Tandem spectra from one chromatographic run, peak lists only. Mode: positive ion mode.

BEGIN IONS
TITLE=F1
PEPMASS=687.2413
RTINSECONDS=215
84.0807 13
100.0392 5
168.1022 99
169.1058 10
199.1079 10
201.1240 6
227.1398 7
252.9883 6
253.9870 25
271.9974 6
287.0086 5
293.9829 6
311.9934 9
352.0185 20
353.0198 100
369.0156 8
370.0302 13
371.0308 66
470.0983 9
487.1252 15
487.1842 7
569.1328 50
END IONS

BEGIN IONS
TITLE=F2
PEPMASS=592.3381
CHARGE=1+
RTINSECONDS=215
74.0237 3
75.0263 4
86.0965 85
142.1227 4
149.0268 3
166.0535 77
166.0865 5
185.1651 13
187.1444 21
197.1288 26
201.1238 14
213.1603 4
215.1394 23
265.1222 100
265.1909 5
310.2132 63
314.2079 7
328.2241 4
378.2064 12
399.2975 9
427.2924 15
592.3425 11
END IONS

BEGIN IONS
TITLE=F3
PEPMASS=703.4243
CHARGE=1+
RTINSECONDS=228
84.0826 17
98.0985 30
100.0406 7
102.0934 8
144.1040 6
168.1058 16
172.1373 53
183.1162 7
184.1013 6
197.1332 44
201.1284 39
215.1436 7
233.1552 25
239.1450 20
243.1407 17
261.1867 10
271.1724 100
283.1359 14
353.1810 21
433.2769 16
461.3058 8
471.2939 33
END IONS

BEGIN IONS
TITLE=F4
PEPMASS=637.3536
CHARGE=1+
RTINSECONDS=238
84.0810 3
136.0764 6
222.1236 20
305.1984 17
322.1396 5
361.3956 3
405.2156 14
422.2423 24
505.3145 7
522.2611 8
561.3478 4
605.3347 100
637.3613 83
END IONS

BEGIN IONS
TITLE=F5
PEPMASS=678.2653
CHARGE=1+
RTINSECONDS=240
203.0791 3
205.0946 2
223.1054 2
247.1059 2
249.1210 7
266.0075 2
275.0452 2
289.1160 4
303.0401 3
305.0565 5
319.0353 9
320.0658 2
321.0511 15
334.2100 5
336.1895 6
337.0460 10
337.1972 4
347.2054 3
364.2079 4
406.1413 2
536.1531 10
678.2635 100
END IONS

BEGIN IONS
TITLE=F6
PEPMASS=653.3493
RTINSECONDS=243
84.0811 5
121.0738 5
123.0901 4
213.1250 4
221.0920 20
223.1078 9
224.0922 10
238.1069 6
320.1250 6
321.1938 14
323.2088 11
324.1905 4
338.2089 12
420.2278 41
421.2124 14
423.2273 4
438.2315 7
520.2390 5
521.3119 14
621.3313 47
635.3423 6
653.3577 100
END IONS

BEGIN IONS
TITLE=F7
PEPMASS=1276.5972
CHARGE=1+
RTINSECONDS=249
511.3906 7
526.4593 7
623.3431 100
676.2552 91
723.8812 7
1208.6614 8
END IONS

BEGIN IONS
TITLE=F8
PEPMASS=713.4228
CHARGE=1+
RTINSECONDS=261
81.0711 6
84.0820 17
99.0456 1
102.0929 4
115.0408 6
123.1188 26
159.0679 13
166.1620 8
202.1110 7
216.0906 3
216.1013 5
216.1271 100
216.1536 1
242.1433 6
245.1550 1
285.1869 10
298.1488 2
298.1667 2
298.2074 45
324.2237 3
367.2667 2
499.3116 22
END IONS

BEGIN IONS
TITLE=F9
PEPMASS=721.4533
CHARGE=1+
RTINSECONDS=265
84.0818 9
90.8708 4
112.1164 4
183.1147 5
201.1268 29
203.1135 100
222.2576 4
310.3549 4
319.2395 13
401.2443 4
403.2341 23
540.6147 4
603.3602 5
721.4618 24
END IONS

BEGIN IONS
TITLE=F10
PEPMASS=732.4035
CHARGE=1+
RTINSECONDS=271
86.0976 21
116.0723 20
215.1428 22
230.1429 24
243.1387 14
293.1554 60
305.1557 12
321.1508 95
323.1663 59
333.1508 28
351.1615 100
369.1735 48
387.1841 24
434.2375 75
446.2377 23
464.2481 83
482.2591 25
500.2706 17
533.3075 57
545.3073 16
563.3189 73
599.3412 14
END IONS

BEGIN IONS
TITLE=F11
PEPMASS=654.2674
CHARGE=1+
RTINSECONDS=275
84.0808 11
86.0965 6
129.1025 7
136.0757 5
239.0480 6
255.0425 9
295.0738 10
326.2073 6
380.2510 5
537.2237 11
654.2702 100
END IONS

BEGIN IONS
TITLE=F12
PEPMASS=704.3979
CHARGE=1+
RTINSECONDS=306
81.0706 4
83.0863 4
86.0975 5
95.0868 7
157.0988 5
159.0938 5
185.0939 3
188.0733 3
229.1589 26
240.1373 3
241.1216 3
249.0916 41
266.1180 6
288.1765 8
294.2825 3
314.1413 8
326.2137 100
334.1824 26
351.2092 52
379.2052 24
500.2191 4
563.5143 57
END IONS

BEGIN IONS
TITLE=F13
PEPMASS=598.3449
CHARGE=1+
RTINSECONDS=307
84.0806 14
86.0965 3
100.0393 2
102.0914 1
120.0801 1
138.0913 4
154.0862 2
165.1022 4
166.0862 100
168.1019 2
183.1128 4
184.0967 6
198.1137 2
201.1232 7
211.1085 1
215.1396 1
233.1496 8
283.1290 36
315.1546 4
401.2379 1
483.2429 3
515.2689 8
END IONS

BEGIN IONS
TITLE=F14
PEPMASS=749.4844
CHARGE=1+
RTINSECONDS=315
84.0805 5
102.0911 2
120.0807 2
154.0852 2
165.1015 2
166.0867 2
183.1121 4
201.1234 21
203.1464 2
231.1415 100
319.2347 14
322.6902 2
349.2536 2
374.1464 1
401.2408 6
431.2579 14
514.0792 1
549.3690 1
685.4865 3
700.5052 2
737.4336 2
749.4838 28
END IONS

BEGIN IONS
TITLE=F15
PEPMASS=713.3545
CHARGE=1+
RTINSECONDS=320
84.0761 4
84.0825 22
100.0414 7
102.0936 5
138.0944 4
154.0898 5
165.1062 9
166.0901 13
168.1059 3
183.1171 24
200.0864 3
200.0971 7
200.1204 78
201.1047 6
201.1281 56
283.1362 13
319.2414 3
400.2428 27
401.2506 39
600.1984 3
600.2472 5
600.3638 100
END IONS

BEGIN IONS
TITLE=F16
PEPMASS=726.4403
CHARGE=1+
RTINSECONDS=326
86.0976 13
116.0720 3
141.1045 23
169.1000 30
183.1523 22
187.0905 4
187.1111 50
203.1432 7
211.1479 15
215.1067 40
254.1180 3
269.1540 8
282.1838 3
300.1979 100
314.1340 3
314.1772 50
354.2088 11
399.2694 6
413.2849 13
427.2644 12
482.2697 4
595.3574 7
END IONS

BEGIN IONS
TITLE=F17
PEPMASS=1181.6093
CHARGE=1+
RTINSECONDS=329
136.0754 41
159.1125 41
187.1074 19
199.1076 23
227.1025 86
247.1076 39
265.1185 16
279.1341 77
340.1864 77
350.1706 13
392.2188 13
433.2083 51
451.2189 22
528.2807 26
546.2915 49
564.3029 26
618.3125 100
772.3868 13
790.3961 14
885.4678 62
903.4791 63
1181.6060 13
END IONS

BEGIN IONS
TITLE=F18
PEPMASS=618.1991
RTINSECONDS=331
86.0962 24
173.9667 29
212.0493 14
215.1390 26
228.0268 23
229.0331 40
230.0371 19
263.1392 100
273.0266 16
279.0923 33
280.0975 61
281.1029 27
289.0068 15
291.0354 27
292.0387 16
311.0909 16
313.0794 15
314.0841 16
358.0756 60
359.0803 42
402.0679 30
403.0711 42
END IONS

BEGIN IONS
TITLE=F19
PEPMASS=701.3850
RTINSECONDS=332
86.0926 16
86.0978 52
112.9557 14
185.1684 20
201.1266 29
246.0561 16
259.1467 22
302.0854 20
359.1609 27
365.2233 100
459.2612 24
530.6078 18
559.2877 21
595.8263 20
630.0375 16
END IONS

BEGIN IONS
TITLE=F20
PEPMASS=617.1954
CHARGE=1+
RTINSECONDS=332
172.9595 17
173.9673 35
212.0498 29
213.9987 16
217.9575 19
228.0272 38
229.0349 53
235.9680 18
273.0276 31
279.0926 75
280.1003 66
289.0076 33
291.0356 41
298.1107 15
310.0870 26
313.0801 28
340.0670 30
357.0695 31
358.0773 100
384.0578 16
402.0678 87
433.0861 27
END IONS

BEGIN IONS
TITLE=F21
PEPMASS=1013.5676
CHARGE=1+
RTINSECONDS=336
125.0706 10
159.0915 7
173.1283 7
181.0966 11
183.1124 7
199.1070 6
256.1444 30
266.1500 28
284.1398 43
284.1664 12
301.1554 15
318.1814 19
373.2459 6
383.2285 15
401.2404 6
415.2346 92
454.2464 5
595.3239 10
599.3384 8
613.3347 100
712.3906 5
1013.5637 28
END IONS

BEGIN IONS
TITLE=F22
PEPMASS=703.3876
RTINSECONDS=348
84.0818 72
86.0975 40
102.0920 18
116.0731 16
116.9995 15
120.0829 18
201.1268 100
217.1375 18
245.1319 19
248.1850 16
271.7054 18
319.2395 22
365.7093 19
401.2495 22
421.1903 17
503.2803 47
618.3090 48
END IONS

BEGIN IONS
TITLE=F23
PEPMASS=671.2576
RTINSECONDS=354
84.0450 4
86.0963 14
116.0707 4
118.8463 4
129.1020 5
159.0932 5
183.1499 8
209.1289 4
211.1448 5
258.8115 3
297.0652 4
329.1128 20
347.1244 100
347.7511 4
582.4897 4
622.9202 3
END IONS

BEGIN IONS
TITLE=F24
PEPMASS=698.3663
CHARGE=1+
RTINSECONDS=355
84.0819 15
183.1526 12
237.0371 13
239.0518 11
257.0642 16
297.1384 13
301.1628 13
337.1631 20
339.1785 25
345.1625 19
381.1554 23
383.1724 14
398.1620 17
399.1662 28
415.2433 22
454.1605 20
481.2344 25
498.2600 100
552.2725 19
580.2681 59
680.3720 13
681.3580 17
END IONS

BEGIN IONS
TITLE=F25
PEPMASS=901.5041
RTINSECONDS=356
129.1016 1
130.0859 3
228.1228 3
366.2637 11
384.2751 38
401.3018 100
END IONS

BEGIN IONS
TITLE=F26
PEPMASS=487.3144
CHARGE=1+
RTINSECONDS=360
70.0649 4
72.0805 3
84.0805 100
86.0961 2
88.0390 1
116.0704 2
129.1021 3
136.0756 2
158.0813 1
170.0600 1
181.0969 1
199.1081 3
209.0925 1
210.1855 42
255.2068 5
283.2024 12
325.2128 1
328.2236 1
353.2078 4
370.2350 12
372.2870 2
487.3133 1
END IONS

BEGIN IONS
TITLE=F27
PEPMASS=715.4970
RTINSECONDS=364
84.0819 26
86.0975 7
95.0863 4
100.0400 4
102.0929 10
154.0885 8
165.0910 3
165.1052 8
166.0890 3
168.1035 4
183.1161 8
201.0938 3
201.1030 6
201.1269 100
280.2315 2
283.1371 3
319.2401 28
379.2671 18
397.2783 14
401.2475 18
579.3859 3
697.4986 15
END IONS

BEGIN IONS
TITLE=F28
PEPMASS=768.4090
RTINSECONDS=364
217.1344 37
229.1554 66
276.0107 38
312.9478 35
324.0443 32
365.2511 37
403.3896 42
468.1882 37
514.3429 35
568.3001 100
632.3008 39
650.3163 56
750.4095 87
END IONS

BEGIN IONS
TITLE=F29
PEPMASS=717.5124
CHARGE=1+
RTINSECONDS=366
84.0762 5
84.0826 33
100.0415 6
102.0936 12
119.1206 4
136.0788 6
154.0899 7
162.0588 16
165.1062 8
180.0699 13
183.1173 8
201.1049 10
201.1283 100
206.0500 4
219.1396 21
297.1313 7
319.2424 38
341.1220 4
381.2857 19
399.2964 17
401.2510 18
599.4180 5
END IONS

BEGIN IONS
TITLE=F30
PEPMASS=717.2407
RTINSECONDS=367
84.0761 5
84.0825 32
100.0415 6
102.0935 13
136.0786 6
154.0894 9
162.0586 19
165.1061 10
180.0698 17
183.1172 5
201.1048 11
201.1282 100
206.0498 5
219.1395 17
297.1318 9
319.2422 32
323.1127 5
341.1216 5
381.2852 19
399.2960 15
401.2506 17
599.4160 6
END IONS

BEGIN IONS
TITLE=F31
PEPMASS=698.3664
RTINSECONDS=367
84.0819 18
86.0977 27
209.0410 11
227.0520 11
231.0832 12
237.0359 14
239.0517 15
299.1471 12
337.1634 29
339.1791 23
354.1678 13
381.1560 22
383.1696 20
398.1594 21
399.1666 26
454.1585 20
481.2336 22
498.2594 100
552.2720 29
580.2666 69
680.3701 13
681.3500 11
END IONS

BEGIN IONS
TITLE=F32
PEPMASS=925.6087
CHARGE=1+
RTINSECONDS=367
143.1174 23
185.1646 34
213.1596 27
225.1598 25
270.1814 100
327.2027 27
338.2437 25
355.2702 31
369.2495 43
383.2656 39
437.3125 24
440.2868 39
482.3331 33
511.3600 22
539.3546 71
553.3702 30
624.4442 22
638.4238 34
652.4384 70
737.4916 21
751.5066 62
850.5729 33
END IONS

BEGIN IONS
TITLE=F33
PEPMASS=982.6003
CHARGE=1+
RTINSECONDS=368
141.1019 20
169.0968 55
169.1332 16
180.1017 52
197.1281 14
245.0959 11
254.1859 12
261.1267 32
282.1815 62
328.2224 23
367.2701 19
395.2657 38
429.2171 33
441.3070 13
478.3016 11
508.3497 14
542.3008 47
591.3865 43
627.3891 11
655.3839 100
722.4803 29
851.5035 11
END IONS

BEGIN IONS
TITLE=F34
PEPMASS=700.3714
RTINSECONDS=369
84.0819 33
86.0977 100
129.1039 31
201.1270 58
384.1747 23
483.2322 22
499.2637 43
500.2653 93
554.2741 31
582.2690 52
634.5464 22
END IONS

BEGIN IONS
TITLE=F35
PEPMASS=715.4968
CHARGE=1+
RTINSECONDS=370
84.0820 28
86.0977 9
100.0405 4
102.0928 11
116.0723 5
120.0814 5
138.0933 4
154.0887 9
165.1043 7
168.1029 4
183.1161 11
183.1529 10
201.1269 100
211.1464 7
250.1142 4
319.2404 23
326.2129 5
362.1544 11
390.1447 5
397.2788 21
401.2474 17
453.8678 4
END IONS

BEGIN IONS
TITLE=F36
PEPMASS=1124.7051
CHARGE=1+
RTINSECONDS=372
185.1657 34
213.1604 39
225.1606 29
270.1825 100
327.2040 34
355.2711 46
369.2515 58
383.2671 37
412.2939 35
426.2744 40
440.2898 53
511.3606 35
539.3580 100
553.3748 32
624.4411 34
638.4258 61
652.4424 96
751.5093 80
850.5781 84
879.5735 33
978.6364 64
1049.6772 68
END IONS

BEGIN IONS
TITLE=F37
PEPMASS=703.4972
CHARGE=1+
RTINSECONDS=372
84.0761 5
84.0825 34
86.0980 4
100.0414 7
102.0935 15
119.1206 5
138.0937 3
154.0896 5
165.1061 9
166.0905 3
168.1048 3
183.1174 8
201.1047 10
201.1280 100
219.1394 19
319.1965 3
319.2419 34
367.2687 14
385.2803 12
401.2508 16
503.3910 3
585.4020 5
END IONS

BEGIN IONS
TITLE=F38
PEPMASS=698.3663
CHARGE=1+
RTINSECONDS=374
84.0819 12
227.0522 10
231.0833 13
255.0473 13
257.0631 13
299.1478 9
301.1633 10
315.1426 9
337.1637 18
339.1797 17
381.1549 15
383.1710 19
399.1662 27
416.1690 20
454.1601 20
481.2327 23
498.2597 100
552.2715 22
580.2673 60
598.2778 11
680.3683 12
681.3516 10
END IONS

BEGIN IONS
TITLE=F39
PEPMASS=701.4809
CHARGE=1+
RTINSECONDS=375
84.0820 25
86.0977 4
100.0409 6
102.0930 6
123.1188 6
147.1194 15
154.0887 6
155.1458 6
165.1053 8
165.1306 9
166.0901 4
168.1049 4
183.1165 7
183.1412 5
201.1037 6
201.1272 100
319.2406 30
323.2031 3
383.2627 17
401.2481 20
501.3740 3
583.3796 3
END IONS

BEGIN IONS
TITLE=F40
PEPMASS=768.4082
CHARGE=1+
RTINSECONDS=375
86.0964 17
151.9854 23
168.1020 21
169.1333 30
201.1249 31
268.7213 29
282.1176 30
312.1567 59
313.1579 46
452.1947 44
511.2115 28
557.3359 37
569.2988 100
587.8702 27
651.3128 36
END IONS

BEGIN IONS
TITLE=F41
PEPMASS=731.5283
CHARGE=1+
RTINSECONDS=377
84.0819 24
86.0977 3
100.0409 4
102.0928 9
119.1198 2
154.0888 6
165.1051 9
166.0894 2
183.1163 7
201.0945 3
201.1037 5
201.1270 100
219.1371 1
283.1339 3
296.2650 3
319.1934 2
319.2403 32
395.2990 26
401.2478 19
513.4121 3
595.4183 4
713.5305 13
END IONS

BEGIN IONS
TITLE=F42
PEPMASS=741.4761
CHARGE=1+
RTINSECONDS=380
84.0819 39
86.0975 6
100.0407 11
102.0927 17
121.1029 5
135.1189 6
154.0887 10
163.1148 9
165.1049 11
168.1046 5
183.1158 12
191.1099 29
201.1034 6
201.1268 100
292.1972 8
319.2401 47
391.2309 71
401.2475 23
423.2571 15
541.3671 7
591.3509 9
623.3770 6
END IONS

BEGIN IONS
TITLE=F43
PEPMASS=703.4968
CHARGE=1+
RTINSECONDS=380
84.0764 5
84.0825 35
86.0976 6
100.0414 9
102.0934 16
119.1199 4
154.0895 8
165.1053 7
166.0889 4
168.1048 4
183.1161 7
201.1055 10
201.1281 100
219.1397 15
319.1967 4
319.2420 43
367.2693 14
385.2816 16
397.0192 3
401.2512 21
519.3626 12
585.4036 8
END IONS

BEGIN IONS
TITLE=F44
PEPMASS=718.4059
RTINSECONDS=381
84.0818 45
86.0974 18
95.0866 15
100.0404 11
102.0924 20
165.1040 12
201.1268 90
202.1299 35
218.1568 20
219.1361 23
219.1586 13
317.1917 32
318.1951 31
319.2394 26
320.2404 16
326.2102 13
382.2836 13
400.2957 14
518.2965 19
519.2805 14
577.5300 100
633.3189 16
END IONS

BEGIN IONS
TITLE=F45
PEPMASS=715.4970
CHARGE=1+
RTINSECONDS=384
84.0819 25
86.0976 9
95.0868 7
100.0408 6
102.0928 12
154.0889 6
165.1048 8
168.1047 6
183.1160 9
185.1316 22
186.1151 4
201.1038 4
201.1269 100
203.1414 4
280.2687 15
283.1346 3
319.2402 33
379.3033 42
397.2773 26
397.3222 9
401.2473 17
597.4097 3
END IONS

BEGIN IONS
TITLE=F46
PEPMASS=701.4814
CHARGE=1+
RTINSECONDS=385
84.0818 28
86.0971 8
102.0922 12
109.0851 5
145.1783 5
147.1190 8
154.0878 8
155.1452 30
163.8497 6
165.1040 11
166.0880 9
183.1152 9
183.1410 20
201.1266 100
217.1339 5
252.7475 5
319.2403 27
383.2617 23
401.2469 19
501.3731 6
END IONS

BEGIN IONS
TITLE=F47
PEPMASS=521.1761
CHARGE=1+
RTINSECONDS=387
70.0649 2
84.0807 1
86.0962 2
88.9414 1
120.9658 2
185.0412 2
191.0015 1
202.0860 1
203.0525 15
261.1463 33
264.9774 2
265.0087 21
279.1576 8
282.9824 2
283.0194 100
315.3224 1
341.1125 5
359.1232 24
362.1255 3
404.3144 1
521.1761 31
END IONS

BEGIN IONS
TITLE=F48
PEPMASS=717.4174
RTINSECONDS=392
84.0820 23
86.0978 12
102.0927 5
120.0828 23
138.0945 5
154.0884 5
165.1051 9
183.1139 5
183.1525 39
201.1271 97
211.1481 28
217.1378 4
219.1386 16
229.1218 5
236.7710 4
319.2409 14
342.2454 41
381.2829 13
399.2927 7
401.2494 11
632.3248 8
717.4151 100
END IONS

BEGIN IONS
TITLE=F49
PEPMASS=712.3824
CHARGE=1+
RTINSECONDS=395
84.0822 22
96.9314 16
255.0473 21
274.1249 23
312.2413 16
351.1798 40
353.1956 20
413.1833 26
439.1997 19
495.2538 43
512.2799 100
594.2864 74
END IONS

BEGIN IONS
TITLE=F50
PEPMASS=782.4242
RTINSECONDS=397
239.0465 3
257.0557 2
300.1239 3
338.0729 2
365.1872 4
366.1755 4
383.1974 4
421.2147 5
447.1955 7
449.2098 6
449.3235 2
454.1502 5
465.2054 12
482.2090 10
483.2113 3
499.9515 2
554.2509 3
565.2772 5
582.3077 19
664.3099 10
764.4191 4
782.4248 100
END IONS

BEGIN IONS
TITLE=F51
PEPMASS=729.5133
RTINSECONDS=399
84.0819 28
86.0975 6
100.0406 6
102.0928 11
138.0927 3
154.0883 5
165.1053 7
166.0885 3
168.1048 2
173.2008 2
183.1160 10
201.1269 100
303.2416 2
319.2401 24
393.2819 2
401.2478 17
411.2938 28
529.3157 4
529.4059 2
558.6255 2
606.8842 2
644.3369 4
END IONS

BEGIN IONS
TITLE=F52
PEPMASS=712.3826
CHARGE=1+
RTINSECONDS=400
84.0821 11
231.0838 11
237.0362 11
239.0526 11
255.0475 10
274.1246 50
337.1377 10
351.1801 25
353.1963 23
359.2151 15
368.1831 10
387.2114 25
395.1720 19
397.1875 15
412.1759 16
413.1826 25
454.1611 23
495.2488 22
512.2758 100
566.2885 21
594.2845 54
612.2952 11
END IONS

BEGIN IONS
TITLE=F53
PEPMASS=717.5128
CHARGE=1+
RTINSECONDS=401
84.0762 7
84.0825 37
100.0415 7
102.0935 12
119.1204 4
154.0900 8
165.1061 10
166.0903 4
183.1172 9
201.0952 3
201.1049 10
201.1283 100
202.1317 5
219.1396 20
283.1366 3
319.1972 3
319.2423 38
381.2851 16
399.2955 17
401.2513 17
517.4083 4
599.4167 5
END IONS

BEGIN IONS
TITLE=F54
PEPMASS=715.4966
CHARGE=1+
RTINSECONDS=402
84.0819 29
95.0869 13
100.0408 6
102.0928 9
109.1029 3
151.1506 7
154.0889 6
161.1349 7
165.1051 9
179.1462 13
183.1161 9
197.1570 3
201.0942 3
201.1037 5
201.1270 100
283.1352 3
319.2403 32
379.2666 4
397.2782 40
401.2476 18
515.3911 3
597.3968 5
END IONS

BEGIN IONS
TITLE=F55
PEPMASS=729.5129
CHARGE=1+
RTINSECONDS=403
84.0761 4
84.0826 24
100.0415 5
102.0935 10
137.1103 2
138.0947 2
154.0898 6
165.1061 8
166.0903 2
183.1172 10
201.0945 3
201.1048 10
201.1282 100
229.1858 3
283.1370 2
319.1959 2
319.2423 26
401.2509 18
411.2290 2
411.2969 32
529.4102 3
611.4177 3
END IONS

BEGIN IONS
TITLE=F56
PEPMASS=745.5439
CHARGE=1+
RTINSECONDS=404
84.0819 22
86.0973 2
100.0408 7
102.0928 11
119.1194 2
138.0931 4
154.0891 6
165.1051 9
166.0882 2
183.1159 8
201.1034 5
201.1269 100
219.1371 2
283.1336 2
310.2784 2
319.2401 30
391.3050 2
401.2477 19
409.3146 25
527.4239 3
609.4333 6
727.5472 11
END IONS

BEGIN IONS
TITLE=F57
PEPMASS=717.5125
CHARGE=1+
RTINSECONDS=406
84.0819 41
100.0407 7
102.0928 16
119.1197 5
137.1096 2
138.0934 3
154.0887 8
165.1050 8
166.0891 3
168.1046 2
183.1161 7
201.0943 3
201.1035 5
201.1269 100
219.1378 19
283.1349 3
319.2401 38
381.2824 17
399.2938 15
401.2475 18
517.4039 3
599.4134 6
END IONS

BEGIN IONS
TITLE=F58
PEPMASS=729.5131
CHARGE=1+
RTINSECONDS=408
84.0820 24
100.0409 5
102.0929 11
119.1198 1
138.0936 2
154.0888 6
165.1051 9
166.0891 2
168.1049 2
183.1162 8
201.0945 3
201.1037 6
201.1270 100
229.1843 2
283.1350 2
312.2598 2
319.2405 24
401.2480 16
411.2274 1
411.2940 34
529.4069 3
611.4149 3
END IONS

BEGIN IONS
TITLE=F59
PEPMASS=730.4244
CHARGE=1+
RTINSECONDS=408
84.0822 23
86.0975 7
100.0405 6
102.0928 14
154.0883 8
165.1040 6
183.1169 10
201.1271 100
202.1308 31
319.2409 21
320.2436 12
401.2465 8
402.2500 10
411.2945 19
412.2976 22
530.3134 8
530.4037 5
531.2997 7
548.1264 3
589.5303 5
612.4109 4
645.3401 5
END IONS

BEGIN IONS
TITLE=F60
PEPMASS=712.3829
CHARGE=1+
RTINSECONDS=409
84.0825 16
227.0537 13
231.0855 15
239.0539 11
255.0484 12
257.0648 14
295.0814 10
315.1802 12
351.1821 27
353.1975 22
355.1501 11
369.1918 10
395.1738 21
397.1893 20
413.1837 28
430.1873 18
454.1637 25
495.2530 31
512.2783 100
566.2891 22
594.2864 65
694.3906 14
END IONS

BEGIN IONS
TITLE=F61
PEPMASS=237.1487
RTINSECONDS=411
55.0542 38
67.0542 20
69.0698 21
79.0542 24
81.0698 60
83.0491 78
91.0542 15
93.0699 63
95.0856 14
99.0441 22
105.0699 20
109.0648 14
119.0856 13
121.1013 100
123.1170 25
136.0526 13
139.1120 46
143.1263 28
153.0549 26
169.0766 28
175.1124 32
219.1391 13
END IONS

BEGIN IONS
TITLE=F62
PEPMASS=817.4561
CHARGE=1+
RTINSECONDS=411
126.8535 20
135.8849 25
201.1238 100
202.1262 35
218.0644 28
231.7456 30
319.2383 32
320.2396 32
599.3151 35
END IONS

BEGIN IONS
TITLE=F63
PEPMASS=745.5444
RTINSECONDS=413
84.0820 44
86.0975 7
100.0408 14
102.0925 9
112.1140 5
117.9417 4
119.1193 6
138.0939 6
159.0706 5
165.1046 10
201.1270 100
219.1376 17
251.0541 6
319.2409 15
361.2521 20
367.2658 10
385.2758 6
401.2456 17
457.5043 5
585.4048 8
END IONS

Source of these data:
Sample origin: Streptomyces coelicolor
Acquired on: Orbitrap ID-X
Study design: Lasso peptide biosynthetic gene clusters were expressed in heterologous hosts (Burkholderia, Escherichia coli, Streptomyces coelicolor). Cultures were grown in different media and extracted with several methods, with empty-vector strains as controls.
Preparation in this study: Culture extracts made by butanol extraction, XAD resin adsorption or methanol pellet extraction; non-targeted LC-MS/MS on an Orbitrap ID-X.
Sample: extract: butanol; method: Orbitrap ID-X LC-MS/MS
Data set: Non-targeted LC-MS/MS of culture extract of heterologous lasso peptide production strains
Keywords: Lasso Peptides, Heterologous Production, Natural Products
